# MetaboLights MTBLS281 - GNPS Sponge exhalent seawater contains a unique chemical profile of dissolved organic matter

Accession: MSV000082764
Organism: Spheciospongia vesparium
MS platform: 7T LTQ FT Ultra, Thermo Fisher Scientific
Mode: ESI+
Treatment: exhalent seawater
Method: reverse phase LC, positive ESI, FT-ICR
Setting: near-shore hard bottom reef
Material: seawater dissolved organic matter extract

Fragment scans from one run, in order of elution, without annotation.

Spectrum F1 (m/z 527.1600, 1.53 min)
184.937: 5; 347.027: 77; 348.062: 11; 365.105: 100; 366.184: 8; 381.128: 5; 395.045: 4; 406.424: 6; 407.145: 19; 437.141: 37; 467.190: 68; 468.127: 9; 470.257: 5; 480.778: 9; 482.411: 5; 491.095: 11; 505.761: 5; 508.261: 9; 509.188: 65; 510.097: 17; 517.657: 7; 518.397: 13

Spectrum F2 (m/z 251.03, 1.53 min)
175.948: 5; 184.904: 7; 191.031: 10; 205.024: 13; 215.113: 6; 219.060: 5; 223.015: 8; 227.983: 6; 232.014: 13; 232.918: 100; 234.136: 6; 241.022: 13; 241.920: 39

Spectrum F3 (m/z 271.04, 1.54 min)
136.100: 9; 196.963: 4; 211.182: 9; 212.229: 5; 224.955: 100; 240.280: 6; 243.195: 10; 248.120: 4; 252.292: 9; 253.006: 54; 254.086: 18; 262.083: 21; 262.876: 6

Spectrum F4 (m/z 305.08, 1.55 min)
154.998: 7; 172.969: 53; 215.024: 58; 227.159: 5; 244.201: 6; 245.021: 52; 246.240: 16; 259.108: 16; 260.069: 11; 261.180: 6; 263.941: 6; 268.969: 6; 274.299: 8; 275.139: 6; 282.051: 11; 282.706: 11; 284.160: 6; 286.157: 32; 287.016: 100; 288.127: 9; 296.085: 19; 296.816: 13

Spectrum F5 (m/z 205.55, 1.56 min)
126.883: 10; 145.924: 14; 147.031: 9; 155.029: 8; 159.073: 9; 159.826: 7; 161.093: 14; 161.927: 13; 162.809: 14; 164.106: 9; 169.053: 13; 174.049: 9; 174.968: 8; 176.122: 7; 176.898: 24; 178.052: 12; 184.965: 81; 187.009: 100; 187.989: 48; 188.936: 11; 196.021: 54; 197.250: 20

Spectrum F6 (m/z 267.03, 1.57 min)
176.967: 4; 184.956: 4; 191.922: 34; 208.055: 100; 220.871: 50; 231.057: 4; 248.097: 5; 249.016: 33; 257.989: 14

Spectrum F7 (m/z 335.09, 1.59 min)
173.156: 14; 185.080: 6; 202.971: 47; 245.144: 35; 275.114: 29; 287.165: 5; 290.060: 5; 291.198: 6; 299.172: 5; 303.180: 6; 304.987: 11; 316.138: 13; 317.081: 100; 318.149: 37; 326.232: 13

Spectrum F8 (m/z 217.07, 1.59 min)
135.935: 5; 143.107: 14; 155.133: 6; 155.999: 5; 157.039: 20; 157.955: 18; 170.943: 14; 173.109: 27; 175.025: 8; 176.002: 12; 178.905: 5; 181.177: 7; 182.002: 7; 184.980: 7; 187.060: 7; 189.034: 53; 194.096: 8; 198.041: 12; 199.035: 100; 200.197: 22; 205.045: 7; 208.130: 41

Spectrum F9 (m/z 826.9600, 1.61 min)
468.380: 38; 494.265: 31; 586.263: 45; 609.728: 46; 610.586: 45; 635.307: 39; 646.139: 43; 662.046: 34; 709.298: 34; 736.478: 94; 742.975: 74; 749.301: 34; 750.332: 35; 752.227: 36; 753.681: 65; 766.504: 35; 775.324: 51; 782.271: 74; 803.332: 65; 808.385: 100; 809.407: 66; 826.971: 57

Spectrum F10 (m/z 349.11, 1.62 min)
172.988: 8; 186.960: 9; 199.149: 4; 202.951: 18; 245.149: 7; 259.080: 16; 275.165: 4; 289.130: 20; 303.163: 7; 305.033: 6; 313.070: 6; 318.685: 4; 330.177: 6; 331.108: 100; 332.186: 13; 339.998: 8

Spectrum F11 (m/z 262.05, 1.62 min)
130.019: 4; 158.174: 4; 162.167: 5; 164.812: 12; 188.231: 6; 200.213: 6; 203.075: 4; 215.184: 8; 216.185: 17; 217.236: 5; 219.081: 4; 219.977: 21; 220.988: 24; 225.988: 14; 227.223: 5; 231.176: 5; 233.195: 4; 234.095: 14; 243.055: 34; 244.042: 100; 245.008: 9; 253.029: 7

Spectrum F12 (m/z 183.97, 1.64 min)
104.055: 4; 113.019: 5; 113.887: 7; 123.910: 35; 125.003: 8; 125.946: 7; 128.154: 6; 138.112: 15; 139.018: 5; 140.111: 9; 141.109: 9; 141.966: 70; 142.830: 35; 148.053: 5; 152.053: 22; 153.916: 5; 155.984: 11; 165.094: 15; 165.971: 100; 166.945: 17; 174.159: 13; 175.035: 5

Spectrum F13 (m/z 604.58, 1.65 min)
222.082: 20; 281.998: 12; 307.061: 12; 404.071: 10; 447.117: 11; 459.358: 28; 471.708: 9; 475.146: 17; 495.328: 14; 506.207: 18; 524.115: 23; 543.314: 17; 552.263: 17; 555.689: 19; 559.986: 9; 568.011: 11; 572.329: 9; 573.285: 10; 581.663: 21; 582.468: 19; 586.322: 100; 587.249: 17

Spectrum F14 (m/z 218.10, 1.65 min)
83.880: 8; 86.971: 6; 116.948: 4; 126.026: 40; 132.112: 9; 138.165: 14; 140.933: 4; 158.129: 8; 159.184: 8; 167.946: 100; 172.114: 4; 174.115: 4; 176.097: 14; 176.900: 13; 181.993: 11; 186.027: 55; 190.088: 21; 200.051: 84; 201.078: 17; 208.837: 16

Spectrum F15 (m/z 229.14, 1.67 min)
128.964: 13; 140.921: 5; 142.026: 5; 146.960: 25; 161.055: 4; 169.015: 5; 170.198: 7; 182.855: 8; 193.146: 8; 201.040: 12; 210.989: 100

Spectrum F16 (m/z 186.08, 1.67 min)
125.959: 21; 127.049: 4; 138.070: 5; 140.058: 7; 141.944: 14; 143.934: 16; 167.961: 100; 186.083: 13

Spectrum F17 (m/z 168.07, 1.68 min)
122.065: 5; 123.910: 6; 125.948: 100; 126.945: 6; 138.013: 6; 139.937: 6; 149.943: 44

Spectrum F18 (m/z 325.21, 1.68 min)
211.941: 4; 263.167: 4; 268.182: 29; 269.095: 100; 289.027: 11; 307.090: 42; 308.051: 4

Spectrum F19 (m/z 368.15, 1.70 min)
204.129: 20; 324.264: 6; 332.017: 28; 349.081: 6; 349.882: 100; 351.196: 11

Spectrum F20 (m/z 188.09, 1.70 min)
83.964: 22; 110.911: 9; 111.868: 5; 125.965: 23; 128.110: 15; 140.021: 4; 142.108: 16; 143.116: 5; 144.037: 7; 144.974: 5; 145.947: 12; 146.955: 5; 152.104: 8; 156.063: 4; 160.048: 10; 169.964: 100; 171.047: 13

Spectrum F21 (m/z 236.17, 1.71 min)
125.901: 5; 174.161: 7; 178.028: 7; 179.959: 5; 190.100: 8; 190.862: 7; 194.051: 16; 194.820: 5; 200.022: 100; 208.067: 14; 217.998: 83; 219.231: 7

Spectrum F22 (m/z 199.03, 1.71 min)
66.886: 7; 78.949: 6; 80.932: 19; 82.959: 20; 85.958: 11; 92.972: 11; 95.017: 13; 97.022: 25; 106.919: 18; 111.050: 17; 113.941: 10; 121.010: 19; 121.997: 7; 125.067: 10; 128.006: 10; 153.004: 13; 155.006: 12; 157.104: 9; 157.913: 58; 163.142: 25; 181.007: 100; 181.784: 11

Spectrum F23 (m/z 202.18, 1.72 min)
61.910: 10; 101.953: 100; 126.059: 8; 141.991: 5; 146.061: 7; 183.977: 20

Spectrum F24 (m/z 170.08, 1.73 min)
82.094: 5; 98.030: 5; 109.930: 17; 110.928: 29; 111.885: 4; 123.969: 30; 125.922: 4; 127.043: 7; 127.960: 98; 138.113: 9; 142.068: 16; 151.923: 100; 152.992: 13

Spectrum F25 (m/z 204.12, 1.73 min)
84.878: 16; 101.970: 4; 125.922: 44; 137.972: 6; 144.024: 10; 144.940: 18; 161.933: 6; 167.910: 33; 176.069: 7; 185.975: 100

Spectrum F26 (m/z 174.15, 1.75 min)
97.949: 14; 113.927: 13; 115.923: 9; 138.013: 4; 156.070: 100

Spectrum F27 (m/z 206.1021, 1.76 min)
115.971: 4; 146.961: 5; 160.072: 6; 178.092: 11; 188.019: 100

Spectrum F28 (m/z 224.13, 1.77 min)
93.108: 8; 125.863: 4; 161.036: 4; 162.020: 6; 164.030: 8; 164.955: 70; 166.170: 7; 168.090: 6; 178.008: 27; 179.193: 8; 181.223: 9; 182.126: 15; 183.000: 64; 187.953: 11; 189.049: 5; 192.074: 10; 196.076: 8; 206.138: 100; 207.120: 32

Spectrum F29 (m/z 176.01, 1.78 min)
57.978: 5; 59.994: 16; 84.952: 8; 88.059: 7; 98.074: 5; 100.059: 17; 101.000: 6; 115.100: 6; 115.925: 13; 116.885: 22; 129.996: 7; 133.003: 5; 134.052: 7; 139.860: 6; 144.060: 42; 148.042: 15; 157.109: 56; 157.983: 100

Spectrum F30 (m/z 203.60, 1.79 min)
84.042: 14; 102.004: 40; 102.991: 20; 120.934: 13; 125.934: 73; 126.863: 13; 143.133: 15; 143.992: 29; 145.081: 35; 157.161: 29; 158.048: 33; 161.077: 19; 161.978: 48; 167.942: 50; 172.172: 17; 173.177: 15; 174.125: 61; 174.950: 24; 176.151: 32; 185.051: 94; 185.982: 100; 189.146: 15
